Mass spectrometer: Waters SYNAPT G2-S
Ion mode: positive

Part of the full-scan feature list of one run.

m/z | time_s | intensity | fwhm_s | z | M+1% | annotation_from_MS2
209.130 | 515 | 2.8e3 | 9 | - | - |
569.202 | 515 | 1.9e3 | 10 | - | - |
1084.491 | 515 | 9.7e2 | 7 | 1 | 93 |
413.261 | 515 | 9.0e2 | 8 | - | - |
502.253 | 515 | 7.1e2 | 7 | - | - |
153.068 | 515 | 6.0e2 | 8 | - | - |
499.285 | 515 | 6.8e3 | 10 | - | - |
482.271 | 515 | 2.6e3 | 9 | 1 | 21 |
556.240 | 515 | 1.2e3 | 7 | 1 | 32 |
179.083 | 515 | 9.0e2 | 9 | - | - |
169.099 | 515 | 6.9e2 | 6 | - | - |
1082.654 | 515 | 6.1e2 | 3 | 1 | 55 |
1087.538 | 515 | 5.9e2 | 3 | - | - |
500.209 | 515 | 5.9e2 | 5 | - | - |
1086.549 | 515 | 5.6e2 | 6 | - | - |
1049.103 | 515 | 5.6e2 | 5 | - | - |
183.115 | 516 | 1.0e3 | 9 | - | - |
152.061 | 516 | 7.4e2 | 6 | - | - |
165.068 | 516 | 7.3e2 | 8 | - | - |
141.069 | 516 | 7.3e2 | 6 | - | - |
808.901 | 516 | 6.6e2 | 3 | 1 | 66 |
352.154 | 516 | 6.1e2 | 1 | - | - |
157.099 | 516 | 6.0e2 | 7 | - | - |
480.272 | 516 | 4.1e4 | 10 | 1 | 24 |
533.318 | 516 | 2.2e4 | 10 | 1 | 30 |
1031.576 | 516 | 2.1e4 | 6 | 1 | 53 | C52H91N2O14S2+
1069.523 | 516 | 1.3e3 | 6 | - | - |
1051.572 | 516 | 9.1e2 | 1 | - | - |
1084.484 | 516 | 7.9e2 | 6 | - | - |
199.146 | 516 | 6.9e2 | 6 | - | - |
462.261 | 516 | 1.3e5 | 10 | 1 | 25 |
498.281 | 516 | 2.5e4 | 10 | - | - |
538.273 | 516 | 8.5e3 | 12 | 1 | 30 |
1053.556 | 516 | 2.8e3 | 6 | 1 | 64 |
1049.605 | 516 | 2.1e3 | 4 | 1 | 20 |
500.283 | 516 | 1.7e3 | 10 | 1 | 20 |
520.262 | 516 | 1.1e3 | 12 | 1 | 42 |
481.233 | 516 | 6.5e2 | 10 | 2 | 51 |
250.607 | 516 | 6.1e2 | 9 | - | - |
516.292 | 516 | 2.4e4 | 10 | - | - |
554.239 | 516 | 1.3e4 | 12 | 1 | 27 |
551.192 | 516 | 2.5e3 | 10 | - | - |
572.210 | 516 | 1.3e3 | 8 | 1 | 28 |
210.134 | 516 | 6.3e2 | 8 | - | - |
570.209 | 516 | 2.2e3 | 10 | - | - |
1070.529 | 516 | 8.7e2 | 6 | 1 | 43 |
484.242 | 516 | 7.7e2 | 12 | 1 | 33 |
560.258 | 518 | 9.6e2 | 8 | 1 | 39 |
535.327 | 519 | 1.0e3 | 1 | - | - |
576.225 | 519 | 6.2e2 | 1 | - | - |
569.158 | 519 | 5.8e2 | 2 | - | - |
518.294 | 519 | 1.1e3 | 2 | - | - |
462.187 | 519 | 6.9e2 | 6 | - | - |
535.314 | 519 | 6.4e2 | 4 | - | - |
520.269 | 520 | 5.5e2 | 4 | 1 | 42 |
534.318 | 525 | 7.2e2 | 2 | - | - |
516.295 | 528 | 7.6e2 | 2 | - | - |
430.290 | 529 | 5.6e2 | 3 | - | - |
463.268 | 530 | 8.4e2 | 4 | - | - |
84.959 | 532 | 9.1e2 | 34 | - | - |
96.960 | 536 | 1.6e3 | 69 | - | - |
137.986 | 536 | 7.1e2 | 3 | - | - |
137.986 | 543 | 7.0e2 | 4 | - | - |
137.986 | 547 | 6.0e2 | 5 | - | - |
523.330 | 548 | 3.2e3 | 4 | 1 | 32 |
487.310 | 548 | 1.4e3 | 3 | 1 | 34 |
469.299 | 548 | 1.0e3 | 4 | - | - |
545.312 | 548 | 7.8e2 | 3 | - | - |
394.269 | 548 | 7.6e2 | 3 | 1 | 37 |
412.279 | 548 | 5.8e2 | 2 | - | - |
561.277 | 548 | 5.6e2 | 3 | - | - |
337.249 | 549 | 5.7e2 | 2 | 1 | 36 |
505.320 | 549 | 1.3e3 | 3 | 1 | 30 |
137.986 | 551 | 7.7e2 | 19 | - | - |
137.986 | 568 | 5.8e2 | 7 | - | - |
137.986 | 577 | 6.4e2 | 11 | - | - |
510.273 | 585 | 9.9e2 | 10 | 1 | 17 |
412.279 | 587 | 3.2e5 | 8 | 1 | 25 | C26H38NO3+
430.290 | 587 | 1.8e5 | 8 | 1 | 25 |
948.639 | 587 | 1.6e5 | 8 | 1 | 55 |
931.613 | 587 | 1.1e5 | 8 | - | - |
448.300 | 587 | 4.7e4 | 8 | 1 | 24 |
337.249 | 587 | 4.3e4 | 8 | 1 | 21 |
466.310 | 587 | 3.4e4 | 8 | 1 | 26 |
488.292 | 587 | 2.6e4 | 8 | 1 | 23 |
953.594 | 587 | 1.2e4 | 8 | 1 | 51 |
319.238 | 587 | 1.2e4 | 8 | 1 | 27 |
209.130 | 587 | 1.0e4 | 9 | 1 | 20 | C16H17+
504.259 | 587 | 9.5e3 | 9 | 1 | 24 |
969.561 | 587 | 4.1e3 | 6 | 1 | 58 |
141.069 | 587 | 4.0e3 | 8 | - | - |
179.083 | 587 | 3.8e3 | 6 | 1 | 13 |
165.068 | 587 | 3.8e3 | 8 | - | - |
951.646 | 587 | 3.7e3 | 9 | - | - |
984.523 | 587 | 3.6e3 | 6 | 1 | 68 |
519.221 | 587 | 3.4e3 | 8 | - | - |
252.632 | 587 | 3.3e3 | 8 | 2 | 26 |
183.115 | 587 | 2.9e3 | 8 | 1 | 21 |
934.623 | 587 | 2.8e3 | 6 | - | - |
152.061 | 587 | 2.7e3 | 8 | - | - |
128.061 | 587 | 2.7e3 | 8 | - | - |
227.141 | 587 | 2.5e3 | 8 | 1 | 21 |
153.068 | 587 | 2.5e3 | 6 | - | - |
155.084 | 587 | 2.4e3 | 6 | - | - |
243.627 | 587 | 2.2e3 | 8 | 2 | 35 |
485.785 | 587 | 2.2e3 | 6 | 2 | 44 |
178.076 | 587 | 2.2e3 | 6 | - | - |
717.935 | 587 | 2.1e3 | 6 | 2 | 97 |
211.146 | 587 | 2.1e3 | 8 | - | - |
520.227 | 587 | 2.1e3 | 9 | 1 | 25 |
501.211 | 587 | 1.9e3 | 9 | 1 | 47 |
142.076 | 587 | 1.9e3 | 8 | - | - |
167.083 | 587 | 1.8e3 | 6 | - | - |
169.099 | 587 | 1.8e3 | 8 | - | - |
199.146 | 587 | 1.7e3 | 9 | 1 | 20 |
213.162 | 587 | 1.6e3 | 6 | - | - |
295.202 | 587 | 1.5e3 | 6 | - | - |
157.100 | 587 | 1.5e3 | 8 | - | - |
234.622 | 587 | 1.5e3 | 8 | 2 | 26 |
143.084 | 587 | 1.5e3 | 9 | - | - |
181.099 | 587 | 1.5e3 | 6 | - | - |
115.054 | 587 | 1.5e3 | 6 | - | - |
223.145 | 587 | 1.4e3 | 6 | - | - |
171.115 | 587 | 1.3e3 | 9 | - | - |
195.114 | 587 | 1.3e3 | 9 | - | - |
483.201 | 587 | 1.2e3 | 8 | 1 | 44 |
185.131 | 587 | 1.2e3 | 9 | - | - |
145.100 | 587 | 1.2e3 | 8 | - | - |
225.161 | 587 | 1.2e3 | 8 | - | - |
194.107 | 587 | 1.1e3 | 8 | - | - |
295.239 | 587 | 1.1e3 | 6 | - | - |
293.223 | 587 | 1.1e3 | 8 | 1 | 24 |
193.099 | 587 | 1.1e3 | 8 | - | - |
309.253 | 587 | 1.1e3 | 9 | - | - |
166.074 | 587 | 1.1e3 | 6 | - | - |
227.177 | 587 | 1.0e3 | 6 | - | - |
197.130 | 587 | 1.0e3 | 8 | - | - |
129.068 | 587 | 1.0e3 | 8 | - | - |
237.160 | 587 | 1.0e3 | 6 | - | - |
159.116 | 587 | 9.9e2 | 6 | - | - |
355.258 | 587 | 8.9e2 | 6 | 1 | 39 |
394.269 | 587 | 8.4e2 | 9 | - | - |
241.157 | 587 | 8.1e2 | 8 | - | - |
168.092 | 587 | 7.9e2 | 6 | - | - |
241.191 | 587 | 7.5e2 | 6 | - | - |
263.177 | 587 | 7.1e2 | 6 | - | - |
156.092 | 587 | 7.0e2 | 8 | - | - |
225.617 | 587 | 6.8e2 | 6 | - | - |
975.577 | 587 | 6.5e2 | 6 | - | - |
1020.501 | 587 | 6.1e2 | 8 | - | - |
370.234 | 587 | 5.8e2 | 6 | - | - |
744.891 | 587 | 5.7e2 | 6 | - | - |
196.121 | 587 | 5.5e2 | 6 | - | - |
182.105 | 587 | 5.5e2 | 6 | - | - |
467.316 | 592 | 6.0e2 | 2 | - | - |
113.963 | 594 | 8.7e2 | 15 | - | - |
137.986 | 602 | 8.1e2 | 16 | - | - |
97.968 | 607 | 5.4e2 | 3 | - | - |
316.245 | 625 | 1.6e4 | 4 | 1 | 16 |
139.987 | 626 | 5.9e2 | 1 | - | - |
98.961 | 634 | 6.0e2 | 2 | - | - |
97.968 | 635 | 5.7e2 | 2 | - | - |
517.188 | 642 | 1.1e3 | 10 | - | - |
486.260 | 642 | 2.1e3 | 3 | - | - |
484.287 | 642 | 8.6e2 | 3 | - | - |
1055.563 | 642 | 6.4e2 | 2 | - | - |
505.275 | 642 | 6.3e2 | 2 | - | - |
208.061 | 642 | 8.4e2 | 8 | - | - |
467.289 | 642 | 5.7e2 | 5 | - | - |
523.281 | 642 | 2.0e3 | 10 | - | - |
1050.665 | 642 | 5.8e2 | 6 | 1 | 57 |
1002.589 | 642 | 1.2e3 | 4 | - | - |
251.615 | 643 | 8.4e2 | 3 | - | - |
1053.501 | 643 | 6.0e2 | 6 | - | - |
1023.570 | 643 | 5.8e2 | 3 | - | - |
464.277 | 643 | 2.0e5 | 10 | - | - |
538.245 | 643 | 1.1e4 | 10 | - | - |
553.208 | 643 | 2.5e3 | 8 | - | - |
517.323 | 643 | 2.4e3 | 8 | 1 | 36 |
535.197 | 643 | 2.4e3 | 9 | - | - |
201.161 | 643 | 7.7e2 | 7 | - | - |
1019.066 | 643 | 5.6e2 | 3 | 1 | 96 |
339.264 | 644 | 2.7e3 | 9 | 1 | 29 |
556.215 | 644 | 1.0e3 | 11 | 1 | 36 |
540.245 | 644 | 9.3e2 | 5 | - | - |
1037.535 | 644 | 8.2e2 | 4 | - | - |
382.201 | 644 | 6.9e2 | 8 | - | - |
215.177 | 644 | 6.6e2 | 6 | - | - |
482.287 | 644 | 1.2e4 | 9 | 1 | 28 |
466.278 | 644 | 1.2e4 | 10 | - | - |
501.300 | 644 | 2.0e3 | 7 | - | - |
1054.557 | 644 | 1.0e3 | 5 | - | - |
524.276 | 644 | 7.6e2 | 3 | - | - |
555.215 | 644 | 5.7e2 | 2 | - | - |
999.586 | 644 | 1.5e4 | 6 | 1 | 59 |
486.258 | 644 | 2.1e3 | 9 | - | - |
540.249 | 644 | 1.2e3 | 6 | - | - |
321.254 | 644 | 1.2e3 | 10 | - | - |
1052.498 | 644 | 8.5e2 | 5 | - | - |
502.223 | 644 | 7.0e2 | 7 | - | - |
520.244 | 644 | 6.2e2 | 2 | - | - |
1016.610 | 644 | 5.6e2 | 5 | - | - |
159.115 | 644 | 5.6e2 | 3 | - | - |
465.280 | 644 | 4.7e4 | 10 | - | - |
500.297 | 644 | 6.5e3 | 8 | - | - |
1021.568 | 644 | 2.0e3 | 7 | 1 | 66 |
536.201 | 644 | 9.8e2 | 5 | - | - |
522.278 | 645 | 6.6e3 | 11 | - | - |
518.193 | 645 | 1.4e3 | 6 | - | - |
484.289 | 645 | 1.0e3 | 6 | - | - |
768.915 | 645 | 5.4e2 | 5 | - | - |
354.169 | 645 | 6.6e2 | 9 | - | - |
467.278 | 645 | 2.1e3 | 7 | - | - |
539.248 | 645 | 2.9e3 | 10 | - | - |
554.213 | 646 | 1.4e3 | 9 | - | - |
145.099 | 646 | 5.5e2 | 1 | - | - |
430.289 | 646 | 8.1e2 | 4 | - | - |
540.237 | 646 | 5.8e2 | 3 | - | - |
1054.561 | 646 | 8.1e2 | 3 | - | - |
487.262 | 646 | 7.9e2 | 6 | - | - |
504.268 | 647 | 1.4e3 | 10 | 1 | 18 |
1052.504 | 647 | 7.4e2 | 1 | - | - |
1022.577 | 647 | 7.2e2 | 4 | - | - |
1037.543 | 647 | 5.4e2 | 2 | - | - |
448.299 | 647 | 9.4e2 | 4 | 1 | 35 |
544.260 | 647 | 1.2e3 | 12 | - | - |
464.201 | 648 | 1.2e3 | 2 | - | - |
466.270 | 655 | 9.8e2 | 1 | - | - |
137.986 | 662 | 8.2e2 | 6 | - | - |
522.279 | 662 | 5.7e2 | 2 | - | - |
466.276 | 663 | 7.0e2 | 2 | - | - |
538.241 | 666 | 5.5e2 | 3 | - | - |
466.283 | 669 | 6.0e2 | 1 | - | - |
504.273 | 672 | 7.6e2 | 4 | - | - |
544.260 | 673 | 1.5e3 | 18 | - | - |
518.191 | 673 | 1.2e3 | 5 | - | - |
1059.510 | 673 | 6.4e2 | 3 | - | - |
571.174 | 673 | 5.5e2 | 4 | - | - |
1023.550 | 674 | 6.8e2 | 12 | - | - |
1023.571 | 675 | 1.1e3 | 9 | - | - |
159.116 | 675 | 6.3e2 | 7 | - | - |
526.251 | 675 | 5.5e2 | 3 | - | - |
467.277 | 676 | 2.4e3 | 2 | - | - |
517.324 | 676 | 7.0e2 | 11 | - | - |
520.235 | 676 | 6.7e2 | 11 | - | - |
1088.473 | 676 | 8.5e2 | 10 | - | - |
1054.505 | 676 | 7.5e2 | 8 | - | - |
999.586 | 676 | 4.1e4 | 9 | 1 | 55 |
1021.567 | 676 | 4.1e3 | 9 | 1 | 63 |
1016.611 | 676 | 8.3e2 | 7 | 2 | 63 |
1074.480 | 676 | 5.7e2 | 5 | - | - |
208.061 | 676 | 5.6e2 | 7 | - | - |
215.177 | 676 | 5.5e2 | 9 | - | - |
483.290 | 676 | 1.0e4 | 11 | 1 | 28 |
504.268 | 676 | 1.7e3 | 13 | - | - |
1055.505 | 676 | 1.2e3 | 5 | 1 | 57 |
211.145 | 676 | 1.1e3 | 7 | 1 | 19 |
397.266 | 676 | 8.2e2 | 11 | - | - |
1059.520 | 676 | 7.6e2 | 4 | - | - |
169.099 | 676 | 7.2e2 | 5 | - | - |
1075.485 | 676 | 6.5e2 | 13 | - | - |
1027.043 | 676 | 5.4e2 | 3 | - | - |
500.297 | 677 | 3.9e4 | 11 | 1 | 28 |
522.278 | 677 | 9.5e3 | 16 | 1 | 25 |
1037.534 | 677 | 3.3e3 | 7 | 1 | 54 |
484.283 | 677 | 2.5e3 | 1 | 1 | 31 |
1052.496 | 677 | 2.0e3 | 7 | 1 | 101 |
354.170 | 677 | 8.5e2 | 7 | - | - |
297.218 | 677 | 6.5e2 | 5 | - | - |
464.277 | 677 | 2.3e5 | 12 | 1 | 26 |
339.264 | 677 | 4.3e3 | 10 | 1 | 27 |
1054.559 | 677 | 1.9e3 | 9 | 1 | 60 |
554.214 | 677 | 1.4e3 | 7 | - | - |
556.216 | 677 | 7.9e2 | 15 | 1 | 28 |
243.171 | 677 | 5.9e2 | 5 | - | - |
482.287 | 677 | 4.1e4 | 12 | - | - |
538.244 | 677 | 1.1e4 | 16 | 1 | 25 |
1001.590 | 677 | 9.0e3 | 9 | 1 | 31 |
535.197 | 677 | 3.3e3 | 16 | - | - |
467.279 | 677 | 2.5e3 | 6 | - | - |
321.254 | 677 | 2.1e3 | 6 | - | - |
486.257 | 677 | 1.5e3 | 12 | - | - |
517.186 | 677 | 1.4e3 | 10 | - | - |
553.208 | 677 | 1.4e3 | 5 | - | - |
382.200 | 677 | 8.6e2 | 5 | 1 | 38 |
502.223 | 677 | 8.0e2 | 9 | 1 | 34 |
128.061 | 677 | 7.7e2 | 9 | - | - |
229.156 | 677 | 7.5e2 | 10 | - | - |
1024.557 | 677 | 6.5e2 | 3 | - | - |
1060.517 | 677 | 5.9e2 | 7 | - | - |
165.069 | 677 | 5.8e2 | 5 | - | - |
141.069 | 677 | 6.2e2 | 7 | - | - |
1043.544 | 677 | 5.6e2 | 5 | - | - |
526.252 | 677 | 5.5e2 | 5 | 1 | 48 |
606.214 | 679 | 7.3e2 | 7 | - | - |
225.161 | 679 | 5.5e2 | 8 | - | - |
322.257 | 680 | 6.7e2 | 8 | - | - |
536.201 | 680 | 1.3e3 | 14 | - | - |
540.248 | 680 | 8.6e2 | 13 | - | - |
1059.509 | 680 | 6.2e2 | 4 | - | - |
505.272 | 680 | 5.8e2 | 9 | - | - |
464.307 | 680 | 5.7e2 | 8 | - | - |
518.194 | 680 | 1.2e3 | 5 | 1 | 31 |
503.294 | 680 | 6.2e2 | 2 | - | - |
471.315 | 681 | 9.9e2 | 5 | - | - |
489.325 | 683 | 1.6e3 | 5 | 1 | 32 |
611.165 | 684 | 5.4e2 | 9 | - | - |
553.210 | 684 | 8.1e2 | 2 | - | - |
484.281 | 685 | 1.0e3 | 2 | - | - |
606.210 | 685 | 8.1e2 | 7 | - | - |
554.222 | 685 | 5.4e2 | 2 | - | - |
502.291 | 686 | 8.1e2 | 1 | - | - |
484.293 | 687 | 8.5e2 | 3 | - | - |
591.245 | 687 | 5.8e2 | 19 | - | - |
467.273 | 687 | 6.6e2 | 2 | - | - |
467.288 | 687 | 5.9e2 | 2 | - | - |
484.288 | 688 | 9.7e2 | 5 | - | - |
1001.595 | 688 | 5.4e2 | 1 | - | - |
539.249 | 694 | 7.5e2 | 3 | - | - |
84.959 | 694 | 7.8e2 | 9 | - | - |
466.285 | 694 | 1.2e3 | 2 | 1 | 19 |
113.963 | 696 | 6.8e2 | 32 | - | - |
137.986 | 700 | 7.5e2 | 22 | - | - |
855.517 | 716 | 3.1e3 | 7 | 1 | 46 |
224.121 | 716 | 1.6e3 | 7 | 2 | 28 |
632.907 | 716 | 9.6e2 | 5 | - | - |
129.068 | 716 | 9.2e2 | 6 | - | - |
428.263 | 716 | 7.4e2 | 5 | - | - |
153.068 | 716 | 7.2e2 | 6 | - | - |
355.259 | 718 | 2.5e5 | 6 | 1 | 23 |
817.570 | 718 | 8.5e4 | 5 | 1 | 47 |
373.269 | 718 | 7.8e4 | 6 | 1 | 21 |
834.597 | 718 | 5.5e4 | 5 | 1 | 49 | C48H84NO10+
426.315 | 718 | 3.4e4 | 6 | 1 | 25 |
431.271 | 718 | 1.2e4 | 6 | 1 | 22 |
337.248 | 718 | 7.2e3 | 7 | 1 | 22 | C19H33N2O3+
839.553 | 718 | 5.8e3 | 5 | 1 | 49 | C48H80NaO10+
391.279 | 718 | 4.9e3 | 6 | 1 | 25 |
447.239 | 718 | 3.8e3 | 7 | 1 | 26 |
799.560 | 718 | 3.3e3 | 5 | 1 | 50 |
319.238 | 718 | 3.1e3 | 6 | 1 | 33 |
213.161 | 718 | 2.4e3 | 5 | 1 | 23 |
128.061 | 718 | 1.8e3 | 6 | - | - |
199.146 | 718 | 1.8e3 | 6 | 1 | 22 |
209.130 | 718 | 1.8e3 | 6 | 1 | 26 |
159.115 | 718 | 1.7e3 | 6 | 1 | 13 |
855.526 | 718 | 1.6e3 | 6 | - | - |
185.130 | 718 | 1.5e3 | 6 | 1 | 19 |
245.151 | 718 | 1.4e3 | 7 | 1 | 17 |
145.100 | 718 | 1.3e3 | 6 | - | - |
141.068 | 718 | 1.3e3 | 6 | - | - |
870.481 | 718 | 1.3e3 | 5 | 1 | 78 |
183.115 | 718 | 1.2e3 | 6 | 1 | 23 |
247.166 | 718 | 1.1e3 | 6 | 1 | 18 |
142.076 | 718 | 1.1e3 | 5 | - | - |
227.177 | 718 | 1.1e3 | 6 | - | - |
157.100 | 718 | 1.0e3 | 6 | - | - |
155.084 | 718 | 9.9e2 | 6 | - | - |
211.146 | 718 | 9.7e2 | 6 | - | - |
227.140 | 718 | 8.7e2 | 6 | - | - |
261.182 | 718 | 8.7e2 | 5 | - | - |
171.115 | 718 | 8.0e2 | 6 | - | - |
259.166 | 718 | 8.0e2 | 6 | - | - |
444.190 | 718 | 7.8e2 | 6 | 1 | 31 |
115.053 | 718 | 7.7e2 | 6 | 1 | 16 |
273.182 | 718 | 7.6e2 | 5 | - | - |
255.206 | 718 | 7.5e2 | 6 | - | - |
165.068 | 718 | 7.3e2 | 5 | - | - |
173.131 | 718 | 7.1e2 | 6 | - | - |
152.061 | 718 | 6.8e2 | 5 | - | - |
143.084 | 718 | 6.8e2 | 6 | - | - |
254.199 | 718 | 6.8e2 | 5 | - | - |
131.085 | 718 | 6.2e2 | 7 | - | - |
225.161 | 718 | 6.0e2 | 7 | - | - |
179.084 | 718 | 6.0e2 | 5 | - | - |
906.458 | 718 | 5.4e2 | 5 | - | - |
462.200 | 718 | 5.4e2 | 5 | - | - |
408.167 | 718 | 5.4e2 | 7 | - | - |
239.177 | 718 | 1.9e3 | 7 | 1 | 19 |
215.117 | 718 | 1.5e3 | 6 | 2 | 40 |
206.110 | 718 | 1.0e3 | 6 | 2 | 45 |
241.192 | 718 | 9.8e2 | 5 | - | - |
197.129 | 718 | 9.4e2 | 7 | - | - |
313.211 | 718 | 9.1e2 | 2 | - | - |
503.227 | 718 | 8.2e2 | 7 | 1 | 38 |
169.100 | 718 | 8.2e2 | 6 | - | - |
493.241 | 718 | 8.1e2 | 6 | 1 | 31 |
143.083 | 718 | 7.1e2 | 6 | - | - |
197.108 | 718 | 5.8e2 | 5 | - | - |
483.212 | 718 | 5.4e2 | 4 | - | - |
301.281 | 721 | 5.4e2 | 5 | - | - |
84.959 | 725 | 8.5e2 | 14 | - | - |
137.986 | 726 | 8.7e2 | 11 | - | - |
343.291 | 728 | 1.0e3 | 6 | - | - |
240.230 | 728 | 2.5e3 | 8 | 1 | 15 |
464.278 | 730 | 5.7e2 | 11 | - | - |
137.986 | 730 | 7.4e2 | 10 | - | - |
98.961 | 733 | 5.4e2 | 7 | - | - |
487.233 | 736 | 6.7e2 | 4 | - | - |
357.274 | 737 | 2.3e4 | 5 | 1 | 20 |
